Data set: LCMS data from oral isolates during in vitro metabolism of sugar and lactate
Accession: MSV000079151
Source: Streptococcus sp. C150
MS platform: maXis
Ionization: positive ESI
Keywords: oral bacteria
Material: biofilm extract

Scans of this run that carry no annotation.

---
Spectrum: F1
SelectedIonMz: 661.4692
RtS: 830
masses: [150.125, 226.951, 247.901, 282.944, 298.917, 323.209, 325.217, 346.242, 351.185, 357.200, 405.223, 438.939, 439.202, 467.363, 488.480, 489.354, 522.835, 524.956, 528.855, 607.390, 622.014, 625.429, 658.785, 659.424, 659.472, 659.559, 659.966, 661.463]
heights: [9, 8, 8, 8, 9, 11, 8, 9, 9, 15, 9, 8, 8, 11, 9, 17, 9, 8, 8, 12, 9, 9, 12, 19, 9, 8, 15, 100]

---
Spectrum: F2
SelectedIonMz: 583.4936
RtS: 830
masses: [135.009, 137.134, 171.025, 184.984, 189.165, 226.950, 227.949, 275.171, 283.265, 288.978, 295.130, 314.997, 345.243, 362.928, 369.353, 378.907, 379.913, 447.710, 447.900, 449.336, 454.999, 494.538, 580.500, 581.404, 581.443, 581.484, 581.596, 583.486]
heights: [10, 8, 5, 7, 5, 10, 6, 6, 6, 6, 5, 6, 7, 11, 6, 6, 9, 6, 6, 6, 7, 5, 11, 5, 5, 5, 5, 100]

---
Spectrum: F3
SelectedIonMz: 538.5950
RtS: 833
masses: [200.958, 253.124, 262.251, 264.272, 265.281, 265.960, 268.977, 270.969, 272.087, 280.259, 282.315, 284.303, 284.325, 286.310, 294.950, 336.929, 342.999, 469.923, 472.906, 504.538, 509.691, 520.581, 521.518, 521.579, 535.467, 536.487, 536.584, 538.590]
heights: [17, 8, 11, 12, 15, 11, 10, 8, 10, 11, 13, 9, 11, 16, 14, 29, 10, 11, 9, 10, 12, 18, 10, 10, 9, 9, 16, 100]

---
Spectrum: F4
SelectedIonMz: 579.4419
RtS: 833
masses: [135.003, 146.100, 198.076, 218.159, 224.185, 226.947, 265.957, 288.235, 294.943, 373.996, 378.896, 386.347, 430.909, 443.916, 509.260, 509.359, 520.582, 521.583, 522.823, 532.349, 537.599, 576.329, 576.363, 576.433, 577.402, 577.479, 577.893, 579.440]
heights: [10, 8, 12, 10, 7, 11, 7, 8, 7, 8, 8, 8, 8, 9, 9, 8, 12, 7, 7, 9, 9, 9, 8, 9, 20, 8, 9, 100]

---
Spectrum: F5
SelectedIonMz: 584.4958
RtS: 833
masses: [135.004, 150.132, 158.967, 199.991, 211.173, 226.951, 243.848, 243.941, 268.958, 283.259, 284.852, 312.973, 335.131, 356.975, 379.918, 380.955, 381.893, 420.880, 431.909, 493.375, 523.419, 541.354, 567.472, 582.293, 582.382, 582.416, 582.460, 584.500]
heights: [38, 39, 30, 27, 24, 64, 24, 27, 26, 27, 31, 23, 29, 29, 45, 46, 25, 29, 30, 24, 27, 29, 36, 35, 30, 27, 23, 100]

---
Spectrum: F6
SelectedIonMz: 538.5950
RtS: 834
masses: [107.964, 129.987, 135.007, 161.117, 172.165, 198.956, 200.953, 224.874, 226.951, 250.225, 264.273, 265.960, 266.963, 282.316, 287.320, 330.864, 336.927, 352.402, 373.965, 381.795, 401.921, 499.281, 520.512, 520.582, 522.499, 533.575, 536.569, 538.588]
heights: [15, 18, 15, 14, 15, 17, 26, 13, 30, 15, 14, 14, 14, 67, 17, 14, 38, 13, 15, 13, 14, 15, 18, 19, 14, 20, 33, 100]

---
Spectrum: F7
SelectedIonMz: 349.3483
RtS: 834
masses: [149.144, 150.128, 184.084, 236.924, 245.077, 265.276, 280.186, 282.948, 291.080, 329.241, 332.328, 345.784, 347.295, 349.349]
heights: [100, 75, 89, 36, 42, 63, 79, 53, 94, 69, 75, 45, 58, 47]

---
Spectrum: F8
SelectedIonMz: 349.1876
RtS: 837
masses: [129.993, 158.967, 197.972, 216.920, 221.973, 240.061, 264.929, 304.910, 307.263, 335.178, 345.066, 347.336, 349.185]
heights: [12, 11, 10, 11, 11, 9, 8, 7, 11, 12, 5, 16, 100]

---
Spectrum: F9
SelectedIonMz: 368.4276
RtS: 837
masses: [100.071, 109.100, 135.003, 135.116, 149.134, 150.130, 154.999, 161.132, 193.205, 203.144, 226.221, 233.922, 235.016, 244.220, 245.223, 251.265, 252.880, 265.243, 327.243, 331.338, 349.353, 350.350, 364.968, 366.166, 366.374, 368.427]
heights: [10, 13, 10, 14, 8, 12, 10, 11, 8, 8, 10, 18, 8, 9, 10, 9, 10, 9, 7, 6, 10, 11, 8, 8, 27, 100]

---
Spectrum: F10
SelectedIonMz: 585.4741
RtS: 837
masses: [129.982, 135.006, 140.973, 158.966, 175.948, 226.949, 227.931, 227.961, 244.977, 265.963, 283.269, 288.167, 290.998, 297.179, 300.209, 301.147, 309.213, 326.908, 331.922, 379.922, 434.925, 447.905, 448.961, 582.527, 582.878, 583.432, 583.491, 585.466]
heights: [15, 12, 12, 13, 13, 14, 13, 11, 10, 14, 11, 14, 15, 13, 11, 11, 11, 14, 14, 12, 15, 20, 11, 12, 13, 10, 37, 100]

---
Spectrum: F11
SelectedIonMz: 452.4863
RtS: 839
masses: [114.091, 150.123, 158.962, 193.016, 210.063, 226.940, 227.874, 228.228, 228.261, 229.231, 249.898, 256.258, 284.993, 314.238, 315.002, 320.129, 343.231, 382.301, 410.302, 415.333, 428.994, 450.345, 452.482]
heights: [10, 6, 9, 7, 7, 9, 10, 11, 12, 14, 13, 20, 10, 8, 8, 8, 13, 14, 8, 9, 6, 8, 100]

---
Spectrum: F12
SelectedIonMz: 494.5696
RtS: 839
masses: [135.001, 203.911, 226.951, 240.274, 242.286, 247.794, 258.922, 270.318, 270.985, 271.318, 284.305, 290.967, 298.333, 298.852, 356.945, 357.897, 358.936, 423.312, 426.130, 452.473, 454.961, 463.392, 464.506, 489.039, 492.199, 492.319, 492.364, 494.565]
heights: [2, 1, 1, 2, 3, 2, 1, 1, 6, 1, 2, 2, 1, 2, 1, 2, 1, 2, 1, 4, 1, 1, 1, 1, 1, 1, 1, 100]
